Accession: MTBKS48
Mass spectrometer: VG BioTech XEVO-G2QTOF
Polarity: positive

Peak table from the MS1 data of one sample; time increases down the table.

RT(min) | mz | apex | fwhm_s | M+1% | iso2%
1.77 | 182.079 | 5.4e2 | 4 | - | -
1.78 | 228.967 | 7.9e2 | 4 | - | -
1.78 | 163.943 | 3.4e2 | 1 | - | -
1.78 | 135.949 | 3.1e2 | 1 | - | -
1.79 | 186.956 | 4.4e2 | 2 | - | -
1.79 | 182.084 | 4.2e2 | 1 | - | -
1.80 | 326.966 | 3.8e2 | 3 | - | -
1.80 | 358.091 | 4.7e2 | 1 | - | -
1.80 | 136.076 | 3.4e2 | 1 | - | -
1.80 | 116.070 | 3.4e2 | 1 | - | -
1.80 | 411.006 | 3.7e2 | 1 | - | -
1.81 | 308.093 | 5.8e2 | 1 | - | -
1.81 | 205.948 | 3.1e2 | 1 | - | -
1.81 | 211.964 | 8.7e2 | 4 | - | -
1.81 | 132.048 | 3.5e2 | 1 | - | -
1.81 | 164.074 | 3.3e2 | 1 | - | -
1.81 | 113.963 | 5.0e2 | 2 | - | -
1.81 | 128.951 | 3.7e2 | 3 | - | -
1.82 | 233.944 | 3.6e2 | 3 | - | -
1.82 | 182.081 | 6.2e2 | 2 | - | -
1.82 | 308.090 | 4.2e2 | 2 | - | -
1.82 | 165.054 | 5.2e2 | 3 | - | -
1.82 | 303.955 | 3.6e2 | 1 | - | -
1.83 | 228.969 | 5.2e2 | 1 | - | -
1.84 | 158.961 | 7.3e2 | 1 | - | -
1.86 | 443.995 | 3.1e2 | 1 | - | -
1.86 | 438.052 | 5.3e2 | 2 | - | -
1.87 | 229.155 | 6.0e2 | 1 | - | -
1.87 | 715.194 | 3.8e2 | 2 | - | -
1.87 | 333.138 | 4.0e2 | 1 | - | -
1.87 | 133.014 | 3.7e2 | 1 | - | -
1.87 | 875.101 | 3.7e2 | 2 | 42 | -
1.87 | 276.005 | 3.5e2 | 2 | - | -
1.87 | 411.017 | 9.2e2 | 1 | - | -
1.87 | 117.037 | 5.2e2 | 1 | - | -
1.87 | 178.034 | 3.4e2 | 2 | - | -
1.87 | 927.997 | 3.2e2 | 1 | - | -
1.87 | 396.050 | 6.3e2 | 2 | - | -
1.88 | 229.151 | 5.9e2 | 1 | - | -
1.88 | 131.050 | 3.2e2 | 0 | - | -
1.88 | 797.144 | 7.6e2 | 1 | - | -
1.88 | 211.063 | 4.0e2 | 1 | - | -
1.88 | 276.001 | 3.4e2 | 1 | - | -
1.88 | 308.091 | 5.4e2 | 1 | - | -
1.88 | 928.029 | 4.6e2 | 2 | - | -
1.88 | 98.060 | 7.1e2 | 2 | - | -
1.89 | 131.053 | 4.3e2 | 1 | - | -
1.89 | 124.038 | 3.9e2 | 2 | - | -
1.89 | 491.972 | 7.8e2 | 3 | - | -
1.89 | 396.056 | 5.8e2 | 1 | - | -
1.89 | 121.063 | 4.8e2 | 0 | - | -
1.89 | 438.063 | 3.5e2 | 1 | - | -
1.89 | 619.137 | 3.2e2 | 2 | - | -
1.89 | 124.041 | 3.8e2 | 2 | - | -
1.89 | 438.056 | 3.3e2 | 1 | - | -
1.90 | 166.073 | 4.2e2 | 1 | - | -
1.90 | 211.066 | 4.1e2 | 2 | - | -
1.90 | 256.133 | 4.2e2 | 1 | - | -
1.90 | 210.062 | 7.0e2 | 1 | - | -
1.90 | 619.125 | 5.1e2 | 2 | - | -
1.91 | 158.959 | 6.2e2 | 1 | - | -
1.91 | 213.123 | 5.1e2 | 3 | - | -
1.91 | 123.044 | 8.4e2 | 3 | - | -
1.91 | 491.984 | 4.4e2 | 1 | - | -
1.91 | 211.062 | 4.4e2 | 1 | - | -
1.91 | 113.034 | 7.6e2 | 2 | - | -
1.91 | 137.080 | 4.9e2 | 2 | - | -
1.92 | 109.028 | 3.8e2 | 2 | - | -
1.92 | 256.999 | 3.2e2 | 1 | - | -
1.92 | 116.070 | 4.9e2 | 1 | - | -
1.92 | 381.047 | 4.4e2 | 1 | - | -
1.92 | 378.021 | 4.2e2 | 1 | - | -
1.92 | 119.049 | 5.7e2 | 2 | - | -
1.92 | 247.130 | 4.5e2 | 1 | - | -
1.92 | 185.961 | 3.6e2 | 1 | - | -
1.92 | 372.111 | 3.6e2 | 1 | - | -
1.92 | 186.957 | 3.5e2 | 2 | - | -
1.92 | 175.087 | 3.3e2 | 2 | - | -
1.92 | 85.029 | 7.2e2 | 3 | - | -
1.92 | 372.116 | 3.8e2 | 1 | - | -
1.93 | 166.057 | 7.1e2 | 2 | - | -
1.93 | 236.061 | 3.2e2 | 1 | - | -
1.93 | 378.026 | 4.8e2 | 1 | - | -
1.93 | 229.154 | 3.8e2 | 4 | - | -
1.93 | 197.962 | 3.5e2 | 2 | - | -
1.93 | 97.028 | 5.3e2 | 4 | - | -
1.93 | 141.957 | 4.7e2 | 4 | - | -
1.93 | 231.084 | 4.5e2 | 1 | - | -
1.93 | 307.088 | 4.4e2 | 1 | - | -
1.93 | 381.043 | 5.1e2 | 2 | - | -
1.93 | 182.989 | 3.5e2 | 1 | - | -
1.94 | 122.068 | 7.2e2 | 2 | - | -
1.94 | 231.080 | 4.9e2 | 1 | - | -
1.94 | 147.041 | 4.3e2 | 1 | - | -
1.94 | 147.048 | 4.7e2 | 1 | - | -
1.94 | 97.031 | 4.3e2 | 1 | - | -
1.94 | 101.023 | 3.4e2 | 1 | - | -
1.94 | 307.084 | 4.5e2 | 1 | - | -
1.94 | 205.064 | 3.7e2 | 1 | - | -
1.94 | 182.985 | 3.8e2 | 3 | - | -
1.95 | 137.061 | 5.9e2 | 2 | - | -
1.96 | 260.197 | 3.9e2 | 1 | - | -
1.97 | 113.964 | 3.9e2 | 2 | - | -
1.98 | 141.959 | 6.3e2 | 3 | - | -
1.99 | 284.097 | 3.5e2 | 1 | - | -
1.99 | 169.977 | 4.7e2 | 2 | - | -
1.99 | 137.064 | 6.6e2 | 3 | - | -
2.00 | 116.071 | 3.9e2 | 2 | - | -
2.00 | 286.092 | 3.3e2 | 1 | - | -
2.01 | 142.068 | 7.7e2 | 2 | - | -
2.01 | 196.045 | 4.7e2 | 1 | - | -
2.01 | 425.020 | 5.6e2 | 1 | - | -
2.01 | 425.028 | 5.1e2 | 1 | 38 | -
2.01 | 212.058 | 5.1e2 | 1 | - | -
2.01 | 241.154 | 8.9e2 | 4 | - | -
2.02 | 345.129 | 4.0e2 | 1 | - | -
2.03 | 154.052 | 3.2e2 | 1 | - | -
2.04 | 154.049 | 3.2e2 | 2 | - | -
2.04 | 254.158 | 3.3e2 | 1 | - | -
2.06 | 279.093 | 3.3e2 | 2 | - | -
2.06 | 254.161 | 6.9e2 | 1 | - | -
2.06 | 176.038 | 6.6e2 | 3 | - | -
2.07 | 229.154 | 7.0e2 | 2 | - | -
2.07 | 128.951 | 6.2e2 | 3 | - | -
2.07 | 182.985 | 7.1e2 | 6 | - | -
2.07 | 229.156 | 9.3e2 | 1 | - | -
2.08 | 241.156 | 5.6e2 | 2 | - | -
2.08 | 154.991 | 3.9e2 | 4 | - | -
2.08 | 181.089 | 5.4e2 | 3 | - | -
2.08 | 141.959 | 7.9e2 | 4 | - | -
2.08 | 342.141 | 6.8e2 | 1 | - | -
2.09 | 261.145 | 4.4e2 | 2 | - | -
2.09 | 132.098 | 3.5e2 | 2 | - | -
2.09 | 241.153 | 3.6e2 | 3 | - | -
2.09 | 154.987 | 3.4e2 | 4 | - | -
2.11 | 195.069 | 9.4e2 | 3 | - | -
2.11 | 130.050 | 4.1e2 | 2 | - | -
2.11 | 149.066 | 5.5e2 | 1 | - | -
2.11 | 169.977 | 4.9e2 | 4 | - | -
2.12 | 286.092 | 5.1e2 | 2 | 20 | -
2.12 | 171.993 | 3.7e2 | 4 | - | -
2.12 | 149.063 | 6.2e2 | 3 | - | -
2.12 | 221.090 | 5.2e2 | 2 | - | -
2.12 | 166.087 | 4.4e2 | 2 | - | -
2.13 | 203.082 | 8.2e2 | 2 | - | -
2.13 | 253.128 | 5.0e2 | 2 | - | -
2.13 | 307.049 | 3.3e2 | 1 | - | -
2.13 | 175.086 | 5.2e2 | 2 | - | -
2.13 | 182.982 | 6.3e2 | 1 | - | -
2.14 | 128.952 | 5.4e2 | 3 | - | -
2.14 | 233.095 | 3.8e2 | 1 | - | -
2.14 | 85.028 | 3.4e2 | 1 | - | -
2.14 | 146.058 | 6.5e2 | 1 | - | -
2.14 | 307.049 | 5.6e2 | 1 | - | -
2.15 | 233.985 | 4.1e2 | 1 | - | -
2.15 | 166.084 | 5.0e2 | 2 | - | -
2.16 | 196.044 | 4.4e2 | 1 | - | -
2.16 | 196.048 | 4.2e2 | 1 | - | -
2.16 | 539.124 | 3.8e2 | 1 | - | -
2.16 | 130.966 | 6.8e2 | 4 | - | -
2.16 | 166.088 | 4.4e2 | 1 | - | -
2.17 | 128.951 | 7.5e2 | 3 | - | -
2.17 | 141.959 | 5.8e2 | 3 | - | -
2.17 | 286.141 | 4.0e2 | 1 | - | -
2.18 | 171.991 | 3.9e2 | 1 | - | -
2.18 | 154.993 | 3.6e2 | 1 | - | -
2.19 | 210.079 | 6.7e2 | 2 | - | -
2.19 | 166.084 | 3.6e2 | 1 | - | -
2.19 | 120.080 | 4.7e2 | 1 | - | -
2.19 | 286.137 | 6.0e2 | 1 | - | -
2.19 | 182.986 | 6.9e2 | 4 | - | -
2.20 | 538.118 | 8.4e2 | 1 | - | -
2.20 | 286.142 | 4.9e2 | 1 | - | -
2.20 | 113.963 | 3.6e2 | 2 | - | -
2.21 | 271.079 | 8.7e2 | 2 | - | -
2.21 | 182.985 | 7.3e2 | 2 | - | -
2.21 | 130.050 | 3.6e2 | 2 | - | -
2.22 | 271.071 | 4.9e2 | 1 | - | -
2.22 | 154.989 | 4.3e2 | 3 | - | -
2.22 | 306.106 | 3.5e2 | 1 | - | -
2.22 | 191.033 | 3.4e2 | 1 | - | -
2.23 | 129.036 | 7.9e2 | 1 | - | -
2.23 | 290.986 | 3.7e2 | 1 | - | -
2.23 | 286.140 | 6.4e2 | 2 | - | -
2.23 | 181.067 | 6.0e2 | 3 | - | -
2.23 | 120.080 | 5.1e2 | 1 | - | -
2.23 | 217.157 | 5.6e2 | 1 | - | -
2.23 | 262.994 | 4.4e2 | 1 | - | -
2.23 | 371.132 | 3.1e2 | 1 | - | -
2.23 | 224.076 | 3.9e2 | 1 | - | -
2.24 | 182.984 | 4.7e2 | 2 | - | -
2.24 | 245.990 | 3.9e2 | 2 | - | -
2.24 | 217.154 | 5.4e2 | 1 | - | -
2.24 | 163.041 | 3.4e2 | 1 | - | -
2.24 | 191.036 | 5.7e2 | 1 | - | -
2.25 | 165.074 | 4.4e2 | 1 | - | -
2.25 | 154.992 | 4.1e2 | 2 | - | -
2.25 | 421.089 | 3.6e2 | 1 | - | -
2.25 | 290.984 | 5.8e2 | 1 | 15 | -
2.25 | 208.061 | 4.7e2 | 2 | - | -
